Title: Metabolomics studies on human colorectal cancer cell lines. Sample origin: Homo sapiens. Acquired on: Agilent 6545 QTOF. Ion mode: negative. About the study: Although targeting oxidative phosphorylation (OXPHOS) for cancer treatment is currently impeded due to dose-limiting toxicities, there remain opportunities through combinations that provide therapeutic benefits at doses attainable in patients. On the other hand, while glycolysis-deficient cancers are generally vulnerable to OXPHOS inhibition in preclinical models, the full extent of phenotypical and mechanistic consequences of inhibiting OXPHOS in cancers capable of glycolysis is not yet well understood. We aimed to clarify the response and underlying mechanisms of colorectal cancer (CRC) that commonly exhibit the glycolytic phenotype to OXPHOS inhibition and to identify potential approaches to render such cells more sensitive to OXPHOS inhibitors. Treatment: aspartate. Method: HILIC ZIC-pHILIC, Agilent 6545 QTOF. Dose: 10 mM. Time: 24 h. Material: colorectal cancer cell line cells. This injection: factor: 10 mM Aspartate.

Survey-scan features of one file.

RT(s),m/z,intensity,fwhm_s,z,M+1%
1767,303.114,2.2e3,4,-,-
1767,606.853,2.2e3,24,-,-
1767,408.900,2.1e3,16,-,-
1767,340.224,2.0e3,10,-,-
1767,257.941,2.0e3,3,-,-
1767,563.106,2.0e3,4,-,-
1767,162.956,2.0e3,4,-,-
1768,155.988,8.7e3,80,-,-
1768,335.900,6.5e3,9,-,-
1768,292.892,5.1e3,7,-,-
1768,344.062,4.9e3,42,-,-
1768,338.899,4.6e3,13,-,-
1768,232.941,3.7e3,14,-,-
1768,233.039,3.4e3,55,-,-
1768,121.043,3.1e3,93,-,-
1768,617.103,2.7e3,16,-,-
1768,292.911,2.6e3,5,-,-
1768,174.957,2.4e3,3,-,-
1768,77.970,2.2e3,13,-,-
1768,854.165,2.0e3,8,-,-
1768,345.043,2.0e3,11,-,-
1768,189.032,4.8e3,28,-,-
1768,376.030,3.1e3,54,-,-
1768,189.048,3.0e3,7,-,-
1768,442.870,2.7e3,4,-,-
1768,416.111,2.7e3,6,-,-
1768,483.881,2.1e3,5,-,-
1768,240.159,2.1e3,7,-,-
1769,347.124,3.3e3,70,-,-
1769,194.988,2.4e3,19,-,-
1770,669.108,2.0e3,6,-,-
1770,247.458,6.8e3,6,-,-
1770,111.000,6.0e3,92,-,-
1770,472.118,2.2e3,34,-,-
1771,485.157,2.9e3,4,-,-
1772,527.067,4.2e3,3,-,-
1772,440.894,2.5e3,4,-,-
1772,88.988,2.0e3,9,-,-
1773,93.034,2.0e3,7,-,-
1775,116.929,2.0e3,5,-,-
1776,373.104,2.1e3,7,-,-
1776,517.064,2.3e3,26,-,-
1777,436.109,7.6e3,7,-,-
1777,472.943,2.1e3,15,-,-
1778,397.083,4.5e3,20,-,-
1778,1171.977,2.2e3,118,-,-
1779,787.181,5.2e3,85,-,-
1779,335.035,2.3e3,14,-,-
1780,251.049,3.3e3,14,-,-
1780,232.928,2.6e3,5,-,-
1780,617.102,2.2e3,28,-,-
1781,342.046,2.1e3,38,-,-
1781,327.183,2.0e3,14,-,-
1781,594.963,7.3e3,95,-,-
1781,440.895,2.3e3,4,-,-
1782,1171.983,2.1e3,12,-,-
1782,241.964,2.1e3,26,-,-
1783,688.948,2.1e3,22,-,-
1783,527.069,3.3e3,5,-,-
1783,220.937,2.1e3,6,-,-
1783,240.997,2.1e3,18,-,-
1784,488.987,2.2e3,5,-,-
1785,251.033,4.1e3,5,-,-
1785,338.993,2.6e3,50,-,-
1785,294.134,2.7e3,55,-,-
1785,630.015,2.2e3,17,-,-
1785,295.003,2.2e3,10,-,-
1786,189.035,3.3e3,12,-,-
1786,451.100,2.3e3,7,-,-
1787,328.946,2.6e3,36,-,-
1788,257.924,2.8e3,6,-,-
1789,652.113,2.7e3,5,-,-
1789,238.127,2.0e3,5,-,-
1790,744.953,4.7e3,118,-,-
1791,265.152,3.4e3,7,-,-
1791,280.903,2.5e3,43,-,-
1791,588.956,2.4e3,28,-,-
1791,288.994,2.3e3,28,-,-
1791,247.456,5.9e3,7,-,-
1791,93.034,2.0e3,24,-,-
1792,788.180,3.4e3,81,-,-
1792,335.040,2.3e3,8,-,-
1793,416.112,2.5e3,6,-,-
1793,391.116,2.1e3,7,-,-
1793,345.041,2.0e3,10,-,-
1793,560.900,4.8e3,7,-,-
1794,498.978,7.6e3,9,-,-
1794,527.067,3.2e3,9,-,-
1794,308.150,2.1e3,49,-,-
1795,373.105,2.2e3,16,-,-
1795,499.174,2.0e3,9,-,-
1795,242.980,1.9e3,11,-,-
1795,485.159,2.2e3,15,-,-
1796,436.110,6.6e3,8,-,-
1796,238.980,2.7e3,5,-,-
1797,380.928,2.2e3,5,-,-
1797,444.996,7.4e3,9,-,-
1798,257.924,2.5e3,11,-,-
1798,355.076,2.5e3,14,-,-
1798,254.013,2.4e3,5,-,-
1799,604.114,5.1e3,88,-,-
1799,293.197,2.0e3,5,-,-
1800,594.988,3.6e3,7,-,-
1801,604.010,2.6e3,19,-,-
1801,295.003,2.5e3,7,-,-
1801,376.031,2.3e3,30,-,-
1801,794.981,2.1e3,5,-,-
1801,355.081,2.1e3,20,-,-
1802,240.014,2.3e3,7,-,-
1802,245.918,2.0e3,7,-,-
1803,298.913,2.3e3,55,-,-
1804,247.458,5.6e3,8,-,-
1804,265.152,3.5e3,6,-,-
1804,372.098,2.0e3,13,-,-
1804,312.193,2.4e3,11,-,-
1804,406.925,2.1e3,5,-,-
1808,257.926,3.0e3,10,-,-
1808,293.197,2.5e3,13,-,-
1809,527.069,2.6e3,12,-,-
1809,280.902,1.9e3,7,-,-
1810,268.009,6.6e3,123,-,-
1810,498.979,6.5e3,7,-,-
1810,416.112,3.5e3,13,-,-
1810,331.001,6.3e3,15,-,-
1810,442.872,2.0e3,5,-,-
1811,265.148,3.5e3,8,-,-
1811,269.012,2.8e3,92,-,-
1811,265.166,2.3e3,7,-,-
1811,617.094,1.9e3,9,-,-
1812,268.993,3.9e3,78,-,-
1812,517.063,2.9e3,9,-,-
1812,391.116,2.4e3,5,-,-
1812,247.454,5.6e3,5,-,-
1812,469.944,3.0e3,94,-,-
1812,538.985,2.2e3,5,-,-
1814,86.011,4.8e3,82,-,-
1814,116.929,4.6e3,7,-,-
1815,225.003,2.0e3,5,-,-
1815,144.992,2.0e3,3,-,-
1816,267.160,9.3e3,5,1,30
1816,144.060,8.9e3,4,-,-
1816,223.189,5.7e3,6,-,-
1816,238.996,5.6e3,5,-,-
1816,93.035,5.4e3,4,-,-
1816,194.922,5.3e3,8,-,-
1816,267.180,5.3e3,4,-,-
1816,480.970,4.2e3,60,-,-
1816,430.996,3.7e3,32,-,-
1816,188.982,3.2e3,6,-,-
1816,178.993,2.7e3,3,-,-
1816,530.967,2.6e3,9,-,-
1816,138.020,2.5e3,47,-,-
1816,237.184,2.2e3,3,-,-
1816,245.004,8.0e3,4,-,-
1816,195.005,7.9e3,3,-,-
1816,430.973,7.1e3,50,-,-
1816,688.948,6.5e3,6,-,-
1816,380.999,6.1e3,24,-,-
1816,170.997,6.0e3,6,-,-
1816,172.990,5.8e3,5,-,-
1816,364.894,4.4e3,24,-,-
1816,322.977,4.2e3,3,-,-
1816,100.946,3.7e3,20,-,-
1816,272.883,3.6e3,6,-,-
1816,99.926,3.4e3,18,-,-
1816,199.006,3.4e3,6,-,-
1816,171.013,3.2e3,9,-,-
1816,240.998,2.9e3,32,-,-
1816,139.999,2.5e3,11,-,-
1816,440.979,2.4e3,5,-,-
1816,422.970,2.4e3,3,-,-
1816,264.160,2.2e3,16,-,-
1817,339.924,5.8e3,76,-,-
1817,268.029,3.8e3,121,-,-
1817,78.968,3.3e3,9,-,-
1817,242.981,2.7e3,28,-,-
1817,348.105,2.5e3,7,-,-
1817,332.924,2.3e3,7,-,-
1817,738.945,2.2e3,4,-,-
1818,265.152,6.1e3,9,-,-
1818,544.846,5.9e3,10,1,50
1818,135.969,5.6e3,9,-,-
1818,332.903,4.5e3,16,-,-
1818,342.046,2.9e3,24,-,-
1818,355.078,2.8e3,14,-,-
1818,135.985,2.4e3,3,-,-
1818,630.016,2.3e3,18,-,-
1818,109.942,2.2e3,5,-,-
1818,726.605,2.0e3,7,-,-
1818,95.980,9.2e3,9,-,-
1818,518.851,9.1e3,5,1,39
1818,233.020,9.1e3,9,-,-
1818,344.041,9.0e3,11,-,-
1818,339.221,8.7e3,9,-,-
1818,96.979,8.4e3,10,-,-
1818,499.150,8.2e3,7,1,33
1818,132.923,7.7e3,16,-,-
1818,232.925,7.4e3,5,-,-
1818,100.934,6.9e3,20,-,-
1818,297.172,6.6e3,9,-,-
